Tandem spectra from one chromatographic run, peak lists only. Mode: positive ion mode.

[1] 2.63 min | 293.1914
pic 81.071 / 201; pic 84.082 / 110; pic 99.044 / 76; pic 101.025 / 62; pic 102.091 / 686; pic 123.116 / 371; pic 145.049 / 851; pic 202.107 / 1000; pic 203.111 / 120; pic 228.124 / 78.

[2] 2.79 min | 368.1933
pic 176.105 / 142; pic 283.144 / 49; pic 310.914 / 56; pic 368.195 / 1000.

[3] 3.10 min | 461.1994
pic 202.102 / 13; pic 459.183 / 113; pic 461.198 / 1000.

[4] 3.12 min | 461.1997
pic 123.116 / 14; pic 216.122 / 12; pic 459.184 / 214; pic 461.199 / 1000.

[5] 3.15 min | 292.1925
pic 81.071 / 220; pic 84.081 / 197; pic 99.044 / 186; pic 102.091 / 625; pic 123.116 / 441; pic 143.096 / 151; pic 145.050 / 718; pic 159.064 / 166; pic 202.107 / 1000; pic 216.122 / 279.

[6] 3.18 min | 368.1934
pic 202.108 / 59; pic 283.145 / 118; pic 284.141 / 41; pic 308.908 / 35; pic 368.195 / 1000.

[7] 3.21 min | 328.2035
pic 81.072 / 188; pic 102.092 / 134; pic 123.118 / 475; pic 143.095 / 332; pic 145.050 / 695; pic 159.068 / 188; pic 202.109 / 1000; pic 203.111 / 141; pic 216.125 / 483; pic 245.151 / 141.

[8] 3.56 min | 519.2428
pic 110.073 / 80; pic 120.082 / 182; pic 129.103 / 93; pic 235.104 / 67; pic 517.221 / 173; pic 519.242 / 1000.

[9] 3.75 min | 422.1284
pic 125.016 / 293; pic 126.024 / 442; pic 169.066 / 299; pic 170.071 / 259; pic 185.098 / 1000; pic 202.102 / 161; pic 341.091 / 403; pic 363.090 / 198; pic 371.129 / 192; pic 400.137 / 559.

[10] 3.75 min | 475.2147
pic 102.091 / 274; pic 123.117 / 63; pic 202.100 / 38; pic 403.197 / 170; pic 404.200 / 53; pic 473.286 / 137; pic 475.215 / 1000.

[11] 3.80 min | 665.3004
pic 72.081 / 43; pic 86.096 / 50; pic 110.068 / 56; pic 120.079 / 77; pic 129.101 / 86; pic 201.121 / 34; pic 273.161 / 32; pic 622.030 / 108; pic 663.279 / 55; pic 665.298 / 1000.

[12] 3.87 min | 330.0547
pic 92.049 / 431; pic 108.044 / 1000; pic 154.060 / 245; pic 156.009 / 438; pic 156.076 / 866; pic 202.106 / 227; pic 230.042 / 327; pic 245.102 / 404; pic 248.054 / 254; pic 311.080 / 858.

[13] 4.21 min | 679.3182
pic 72.082 / 26; pic 110.070 / 56; pic 120.080 / 53; pic 129.102 / 25; pic 136.076 / 41; pic 141.101 / 27; pic 155.070 / 26; pic 209.101 / 24; pic 514.265 / 23; pic 679.317 / 1000.

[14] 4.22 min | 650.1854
pic 120.083 / 86; pic 129.101 / 76; pic 518.135 / 157; pic 531.146 / 72; pic 590.157 / 72; pic 591.170 / 159; pic 592.171 / 109; pic 619.162 / 126; pic 620.157 / 65; pic 650.184 / 1000.

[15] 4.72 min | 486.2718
pic 121.045 / 38; pic 202.108 / 44; pic 336.891 / 37; pic 368.886 / 42; pic 446.857 / 52; pic 484.256 / 107; pic 486.272 / 1000.

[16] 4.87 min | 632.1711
pic 123.116 / 60; pic 155.069 / 68; pic 260.114 / 267; pic 573.163 / 231; pic 603.169 / 159; pic 604.185 / 55; pic 629.329 / 108; pic 630.176 / 117; pic 630.333 / 77; pic 632.169 / 1000.

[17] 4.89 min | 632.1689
pic 177.108 / 48; pic 202.105 / 60; pic 260.111 / 58; pic 573.162 / 169; pic 574.168 / 122; pic 575.162 / 55; pic 601.163 / 54; pic 603.169 / 212; pic 604.178 / 151; pic 632.171 / 1000.

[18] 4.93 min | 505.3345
pic 250.178 / 29; pic 265.102 / 103; pic 505.333 / 1000.

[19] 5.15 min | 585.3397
pic 115.038 / 81; pic 123.116 / 257; pic 159.064 / 132; pic 202.105 / 101; pic 216.123 / 1000; pic 217.126 / 138; pic 242.137 / 82; pic 324.217 / 159; pic 371.217 / 365; pic 585.339 / 446.

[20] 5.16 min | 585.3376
pic 123.117 / 212; pic 159.065 / 149; pic 176.092 / 55; pic 202.107 / 82; pic 216.123 / 1000; pic 217.128 / 137; pic 242.137 / 93; pic 371.219 / 121; pic 538.337 / 37; pic 585.336 / 197.

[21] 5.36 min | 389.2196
pic 123.118 / 29; pic 389.220 / 1000.

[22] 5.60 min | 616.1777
pic 117.091 / 10; pic 498.149 / 9; pic 540.012 / 15; pic 555.163 / 13; pic 557.096 / 10; pic 557.164 / 235; pic 558.166 / 94; pic 559.169 / 21; pic 614.181 / 81; pic 616.177 / 1000.

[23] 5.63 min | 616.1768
pic 498.149 / 11; pic 555.167 / 24; pic 556.169 / 8; pic 557.163 / 320; pic 558.166 / 125; pic 559.169 / 22; pic 614.181 / 73; pic 616.177 / 1000.

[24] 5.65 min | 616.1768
pic 498.150 / 14; pic 543.148 / 7; pic 555.168 / 24; pic 556.171 / 9; pic 557.164 / 336; pic 558.166 / 127; pic 559.169 / 24; pic 614.182 / 67; pic 616.177 / 1000.

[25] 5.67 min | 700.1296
pic 654.121 / 77; pic 663.134 / 99; pic 663.630 / 86; pic 670.135 / 76; pic 672.134 / 1000; pic 673.141 / 558; pic 674.129 / 85; pic 690.145 / 889; pic 691.147 / 335; pic 692.152 / 78.

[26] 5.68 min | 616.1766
pic 498.149 / 16; pic 543.147 / 7; pic 555.169 / 23; pic 556.171 / 10; pic 557.164 / 342; pic 558.166 / 131; pic 559.169 / 25; pic 614.181 / 71; pic 616.177 / 1000.

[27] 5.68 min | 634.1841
pic 557.164 / 110; pic 558.165 / 51; pic 573.152 / 53; pic 614.184 / 74; pic 615.182 / 40; pic 616.177 / 1000; pic 617.181 / 403; pic 618.181 / 63; pic 632.170 / 214; pic 634.178 / 77.

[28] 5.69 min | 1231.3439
pic 498.149 / 33; pic 571.179 / 198; pic 572.182 / 66; pic 613.173 / 71; pic 614.179 / 37; pic 615.169 / 1000; pic 616.173 / 485; pic 617.177 / 129; pic 1229.352 / 69; pic 1231.346 / 525.

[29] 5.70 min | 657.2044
pic 557.164 / 103; pic 558.166 / 39; pic 614.182 / 65; pic 615.184 / 25; pic 616.177 / 1000; pic 617.180 / 436; pic 618.183 / 83.

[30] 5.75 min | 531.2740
pic 119.085 / 1000; pic 120.089 / 106; pic 133.064 / 137; pic 134.068 / 21; pic 135.080 / 74; pic 263.127 / 92.

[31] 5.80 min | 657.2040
pic 557.163 / 111; pic 558.165 / 43; pic 614.180 / 64; pic 615.183 / 26; pic 616.177 / 1000; pic 617.180 / 419; pic 618.182 / 84; pic 634.186 / 20.

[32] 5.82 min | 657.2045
pic 557.164 / 113; pic 558.166 / 43; pic 614.180 / 73; pic 615.184 / 26; pic 616.177 / 1000; pic 617.180 / 428; pic 618.182 / 82.

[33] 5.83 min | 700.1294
pic 632.173 / 105; pic 663.124 / 87; pic 663.634 / 114; pic 670.146 / 81; pic 672.135 / 1000; pic 673.138 / 417; pic 688.149 / 88; pic 690.145 / 760; pic 691.145 / 335; pic 692.153 / 78.

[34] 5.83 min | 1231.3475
pic 155.071 / 51; pic 571.178 / 251; pic 572.183 / 103; pic 613.171 / 78; pic 614.170 / 63; pic 615.168 / 1000; pic 616.174 / 530; pic 617.176 / 168; pic 1229.347 / 79; pic 1231.346 / 542.

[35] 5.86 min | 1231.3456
pic 571.180 / 255; pic 572.187 / 82; pic 597.156 / 40; pic 613.168 / 119; pic 614.175 / 50; pic 615.170 / 1000; pic 616.175 / 467; pic 617.176 / 170; pic 1229.343 / 105; pic 1231.348 / 593.

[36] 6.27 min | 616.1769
pic 498.151 / 14; pic 555.173 / 16; pic 556.164 / 10; pic 557.164 / 278; pic 558.165 / 101; pic 559.173 / 28; pic 572.151 / 17; pic 573.161 / 8; pic 614.180 / 65; pic 616.177 / 1000.

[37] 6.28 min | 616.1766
pic 437.206 / 10; pic 498.151 / 13; pic 555.166 / 25; pic 557.066 / 17; pic 557.163 / 304; pic 558.164 / 132; pic 559.170 / 34; pic 572.152 / 13; pic 614.179 / 72; pic 616.176 / 1000.

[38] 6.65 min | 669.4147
pic 184.073 / 162; pic 185.076 / 30; pic 669.417 / 1000.

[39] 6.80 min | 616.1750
pic 146.982 / 24; pic 411.301 / 23; pic 433.285 / 56; pic 434.295 / 42; pic 557.161 / 251; pic 557.286 / 64; pic 558.160 / 122; pic 572.156 / 24; pic 614.181 / 81; pic 616.174 / 1000.

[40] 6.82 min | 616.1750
pic 433.294 / 57; pic 434.296 / 26; pic 498.149 / 28; pic 540.002 / 36; pic 557.161 / 280; pic 557.280 / 56; pic 558.163 / 96; pic 559.171 / 25; pic 614.178 / 74; pic 616.174 / 1000.

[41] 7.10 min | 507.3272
pic 223.030 / 50; pic 339.290 / 54; pic 367.320 / 201; pic 461.198 / 83; pic 461.260 / 55; pic 507.326 / 1000.

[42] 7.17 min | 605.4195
pic 104.107 / 35; pic 184.072 / 259; pic 342.306 / 49; pic 467.326 / 36; pic 605.421 / 1000.

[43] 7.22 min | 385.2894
pic 131.080 / 48; pic 324.324 / 169; pic 385.291 / 1000.

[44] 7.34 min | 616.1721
pic 557.165 / 263; pic 558.160 / 111; pic 613.393 / 100; pic 613.900 / 63; pic 614.184 / 82; pic 616.171 / 1000.

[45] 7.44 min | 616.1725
pic 184.071 / 222; pic 540.000 / 51; pic 557.158 / 224; pic 558.157 / 91; pic 613.401 / 509; pic 613.902 / 408; pic 614.168 / 98; pic 614.407 / 138; pic 616.174 / 1000.

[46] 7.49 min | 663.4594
pic 184.072 / 110; pic 663.460 / 1000.

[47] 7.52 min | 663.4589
pic 184.070 / 130; pic 317.207 / 49; pic 663.462 / 1000.

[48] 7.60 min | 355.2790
pic 303.177 / 31; pic 317.174 / 92; pic 335.185 / 101; pic 355.278 / 1000.

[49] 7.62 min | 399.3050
pic 131.083 / 30; pic 157.104 / 17; pic 175.017 / 31; pic 311.290 / 51; pic 399.306 / 1000.

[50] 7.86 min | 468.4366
pic 85.063 / 45; pic 102.090 / 132; pic 123.115 / 64; pic 311.292 / 631; pic 312.295 / 120; pic 328.319 / 148; pic 329.323 / 49; pic 368.348 / 1000; pic 369.353 / 306; pic 468.435 / 684.

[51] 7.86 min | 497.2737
pic 184.074 / 25; pic 322.347 / 98; pic 323.348 / 22; pic 373.213 / 30; pic 441.212 / 263; pic 442.221 / 73; pic 443.224 / 26; pic 497.273 / 1000.

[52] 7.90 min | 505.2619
pic 123.116 / 53; pic 124.111 / 236; pic 136.051 / 1000; pic 137.054 / 65; pic 138.047 / 268; pic 162.066 / 62; pic 218.127 / 37; pic 502.376 / 206; pic 503.377 / 55; pic 505.263 / 65.

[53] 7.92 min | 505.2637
pic 123.116 / 93; pic 124.110 / 239; pic 136.050 / 788; pic 138.048 / 257; pic 162.066 / 52; pic 502.376 / 1000; pic 503.378 / 260; pic 505.267 / 81.

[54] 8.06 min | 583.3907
pic 184.882 / 23; pic 519.258 / 24; pic 583.389 / 1000.

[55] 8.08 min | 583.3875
pic 519.254 / 20; pic 583.388 / 1000.

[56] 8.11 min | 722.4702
pic 184.070 / 1000; pic 185.075 / 72; pic 519.248 / 32; pic 719.576 / 36; pic 720.465 / 26; pic 720.575 / 47; pic 722.474 / 534.

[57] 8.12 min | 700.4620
pic 184.071 / 572; pic 185.073 / 62; pic 226.949 / 71; pic 575.501 / 42; pic 700.458 / 1000.

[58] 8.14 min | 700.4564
pic 158.967 / 55; pic 184.071 / 625; pic 226.949 / 71; pic 700.459 / 1000.

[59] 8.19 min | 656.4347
pic 519.258 / 61; pic 557.158 / 48; pic 616.169 / 106; pic 617.171 / 86; pic 653.409 / 77; pic 656.436 / 1000.

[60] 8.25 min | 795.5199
pic 124.997 / 24; pic 146.982 / 22; pic 184.071 / 1000; pic 185.074 / 45; pic 226.947 / 21; pic 606.548 / 32; pic 733.504 / 21; pic 735.520 / 22; pic 737.502 / 23; pic 795.521 / 389.

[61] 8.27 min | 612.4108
pic 184.070 / 62; pic 557.156 / 34; pic 612.407 / 1000.

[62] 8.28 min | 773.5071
pic 184.071 / 1000; pic 185.074 / 66; pic 226.947 / 23; pic 770.591 / 21; pic 773.506 / 280.

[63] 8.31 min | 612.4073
pic 117.088 / 20; pic 301.207 / 55; pic 389.245 / 25; pic 557.159 / 35; pic 609.322 / 20; pic 609.412 / 24; pic 610.359 / 46; pic 612.407 / 1000.

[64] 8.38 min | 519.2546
pic 184.072 / 29; pic 251.044 / 30; pic 307.105 / 60; pic 363.166 / 72; pic 419.224 / 31; pic 516.390 / 283; pic 517.386 / 47; pic 519.255 / 1000.

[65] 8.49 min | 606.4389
pic 104.105 / 237; pic 105.110 / 40; pic 124.997 / 32; pic 184.030 / 29; pic 184.070 / 1000; pic 185.072 / 62; pic 327.222 / 143; pic 328.224 / 25; pic 588.435 / 65; pic 606.442 / 422.

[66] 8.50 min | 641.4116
pic 184.885 / 217; pic 389.245 / 171; pic 639.381 / 1000.

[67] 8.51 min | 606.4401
pic 104.105 / 287; pic 105.109 / 30; pic 124.997 / 44; pic 184.070 / 1000; pic 185.071 / 28; pic 258.104 / 35; pic 423.376 / 31; pic 588.437 / 55; pic 589.431 / 33; pic 606.441 / 345.

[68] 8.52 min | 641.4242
pic 505.335 / 11; pic 639.383 / 42; pic 641.425 / 1000.

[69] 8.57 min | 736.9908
pic 124.997 / 26; pic 184.070 / 1000; pic 185.074 / 70; pic 734.557 / 56; pic 736.986 / 230.

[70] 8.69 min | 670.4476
pic 184.069 / 30; pic 670.447 / 1000.

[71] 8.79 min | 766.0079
pic 146.980 / 99; pic 184.069 / 1000; pic 185.072 / 105; pic 226.949 / 63; pic 563.525 / 46; pic 707.485 / 47; pic 709.502 / 91; pic 762.586 / 65; pic 763.606 / 58; pic 766.006 / 431.

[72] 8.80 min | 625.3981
pic 455.976 / 24; pic 475.981 / 20; pic 477.980 / 27; pic 539.996 / 107; pic 540.998 / 25; pic 558.006 / 31; pic 622.017 / 1000; pic 623.022 / 282; pic 625.399 / 65.

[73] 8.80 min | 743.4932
pic 146.980 / 44; pic 184.070 / 1000; pic 185.072 / 35; pic 537.516 / 21; pic 599.499 / 21; pic 601.508 / 21; pic 681.472 / 23; pic 683.484 / 59; pic 743.491 / 235.

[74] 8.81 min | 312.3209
pic 88.075 / 183; pic 184.887 / 36; pic 312.321 / 1000.

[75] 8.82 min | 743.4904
pic 124.997 / 21; pic 146.978 / 48; pic 184.069 / 1000; pic 185.073 / 49; pic 599.488 / 22; pic 682.469 / 39; pic 683.483 / 73; pic 684.492 / 32; pic 741.541 / 24; pic 743.492 / 215.

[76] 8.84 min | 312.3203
pic 88.075 / 164; pic 184.887 / 49; pic 310.305 / 43; pic 312.320 / 1000.

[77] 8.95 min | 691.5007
pic 117.088 / 28; pic 184.073 / 32; pic 186.121 / 30; pic 353.224 / 68; pic 409.248 / 33; pic 447.290 / 35; pic 563.365 / 28; pic 688.471 / 34; pic 689.483 / 156; pic 691.499 / 1000.

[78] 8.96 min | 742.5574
pic 146.979 / 116; pic 184.069 / 1000; pic 185.071 / 43; pic 537.514 / 71; pic 538.514 / 56; pic 556.458 / 44; pic 681.465 / 47; pic 683.486 / 229; pic 684.490 / 105; pic 742.560 / 174.

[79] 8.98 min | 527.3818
pic 184.886 / 48; pic 252.871 / 37; pic 403.198 / 23; pic 525.288 / 19; pic 527.382 / 1000.

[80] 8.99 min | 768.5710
pic 146.978 / 309; pic 184.070 / 1000; pic 226.947 / 73; pic 563.526 / 172; pic 564.530 / 76; pic 707.487 / 65; pic 709.503 / 495; pic 710.505 / 214; pic 711.497 / 65; pic 768.577 / 412.

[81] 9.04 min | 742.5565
pic 146.979 / 49; pic 184.069 / 1000; pic 537.515 / 46; pic 556.458 / 80; pic 680.450 / 86; pic 681.452 / 39; pic 683.488 / 127; pic 684.489 / 64; pic 739.522 / 46; pic 742.554 / 107.

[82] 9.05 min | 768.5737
pic 146.979 / 173; pic 184.070 / 1000; pic 194.997 / 61; pic 226.945 / 89; pic 563.531 / 141; pic 585.508 / 46; pic 707.481 / 55; pic 709.505 / 360; pic 710.506 / 174; pic 768.572 / 389.

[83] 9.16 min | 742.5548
pic 86.094 / 31; pic 146.978 / 54; pic 184.069 / 1000; pic 185.072 / 34; pic 537.510 / 60; pic 556.459 / 27; pic 681.469 / 23; pic 683.487 / 106; pic 684.489 / 46; pic 742.560 / 102.

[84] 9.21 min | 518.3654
pic 249.062 / 33; pic 305.123 / 182; pic 361.185 / 1000; pic 362.188 / 238; pic 417.246 / 602; pic 418.249 / 165; pic 419.252 / 41; pic 451.368 / 47; pic 473.307 / 330; pic 474.309 / 126.

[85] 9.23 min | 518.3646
pic 249.062 / 42; pic 305.123 / 248; pic 306.127 / 36; pic 361.185 / 1000; pic 362.188 / 243; pic 363.194 / 31; pic 417.246 / 502; pic 418.251 / 157; pic 473.308 / 263; pic 474.311 / 100.

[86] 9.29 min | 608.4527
pic 104.105 / 285; pic 184.069 / 1000; pic 185.071 / 82; pic 200.948 / 46; pic 590.443 / 54; pic 605.389 / 263; pic 605.723 / 195; pic 606.059 / 93; pic 606.389 / 50; pic 608.455 / 434.

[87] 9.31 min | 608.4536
pic 104.105 / 261; pic 124.996 / 61; pic 184.069 / 1000; pic 185.071 / 43; pic 590.440 / 47; pic 605.392 / 165; pic 605.723 / 191; pic 606.058 / 141; pic 606.391 / 46; pic 608.452 / 409.

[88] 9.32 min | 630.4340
pic 104.105 / 392; pic 146.978 / 161; pic 158.958 / 76; pic 226.945 / 139; pic 425.391 / 99; pic 571.361 / 1000; pic 572.363 / 374; pic 605.380 / 70; pic 605.726 / 94; pic 630.431 / 323.

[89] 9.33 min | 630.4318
pic 104.105 / 261; pic 146.978 / 143; pic 158.960 / 43; pic 226.945 / 149; pic 425.388 / 84; pic 571.362 / 1000; pic 572.366 / 314; pic 573.370 / 47; pic 605.723 / 47; pic 630.435 / 324.

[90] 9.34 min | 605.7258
pic 104.105 / 263; pic 124.996 / 52; pic 184.022 / 23; pic 184.069 / 1000; pic 258.106 / 33; pic 425.390 / 25; pic 590.440 / 63; pic 591.441 / 23; pic 602.455 / 38; pic 605.722 / 159.

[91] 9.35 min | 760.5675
pic 184.069 / 1000; pic 185.072 / 73; pic 757.505 / 377; pic 758.007 / 377; pic 758.507 / 165; pic 759.010 / 55; pic 760.569 / 46.

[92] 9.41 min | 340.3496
pic 88.074 / 108; pic 184.066 / 18; pic 184.883 / 17; pic 338.338 / 34; pic 340.350 / 1000.

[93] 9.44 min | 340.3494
pic 71.087 / 13; pic 88.074 / 157; pic 184.071 / 16; pic 270.312 / 14; pic 338.334 / 36; pic 340.349 / 1000.

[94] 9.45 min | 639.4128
pic 158.959 / 90; pic 200.948 / 50; pic 226.944 / 55; pic 639.409 / 1000.

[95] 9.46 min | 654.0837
pic 158.961 / 98; pic 216.914 / 53; pic 226.944 / 135; pic 252.868 / 68; pic 310.835 / 45; pic 320.853 / 47; pic 597.391 / 71; pic 654.086 / 1000.

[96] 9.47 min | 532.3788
pic 90.975 / 173; pic 158.960 / 69; pic 226.944 / 83; pic 319.138 / 177; pic 375.200 / 1000; pic 376.205 / 317; pic 431.262 / 576; pic 432.265 / 209; pic 487.317 / 208; pic 488.326 / 78.

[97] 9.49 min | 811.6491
pic 86.094 / 22; pic 146.978 / 50; pic 184.068 / 1000; pic 185.071 / 49; pic 207.993 / 26; pic 671.486 / 38; pic 808.540 / 100; pic 809.036 / 105; pic 809.546 / 46; pic 811.648 / 25.

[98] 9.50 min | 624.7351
pic 226.946 / 30; pic 393.962 / 29; pic 455.976 / 28; pic 475.978 / 30; pic 477.974 / 47; pic 539.994 / 116; pic 558.004 / 35; pic 622.013 / 1000; pic 623.018 / 185; pic 624.735 / 196.

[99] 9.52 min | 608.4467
pic 104.104 / 228; pic 105.107 / 49; pic 124.996 / 74; pic 184.068 / 1000; pic 185.070 / 74; pic 200.948 / 59; pic 310.302 / 53; pic 425.386 / 40; pic 590.435 / 62; pic 608.450 / 391.

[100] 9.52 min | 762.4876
pic 120.964 / 42; pic 164.003 / 56; pic 184.067 / 1000; pic 185.072 / 66; pic 226.946 / 45; pic 311.249 / 32; pic 621.471 / 544; pic 622.475 / 281; pic 623.476 / 55; pic 760.469 / 35.

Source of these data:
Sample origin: Mus musculus
Instrument: impact
Preparation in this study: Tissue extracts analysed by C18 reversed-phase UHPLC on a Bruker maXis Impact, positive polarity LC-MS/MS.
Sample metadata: method: C18 RP-UHPLC positive maXis Impact; material: vagina
Repository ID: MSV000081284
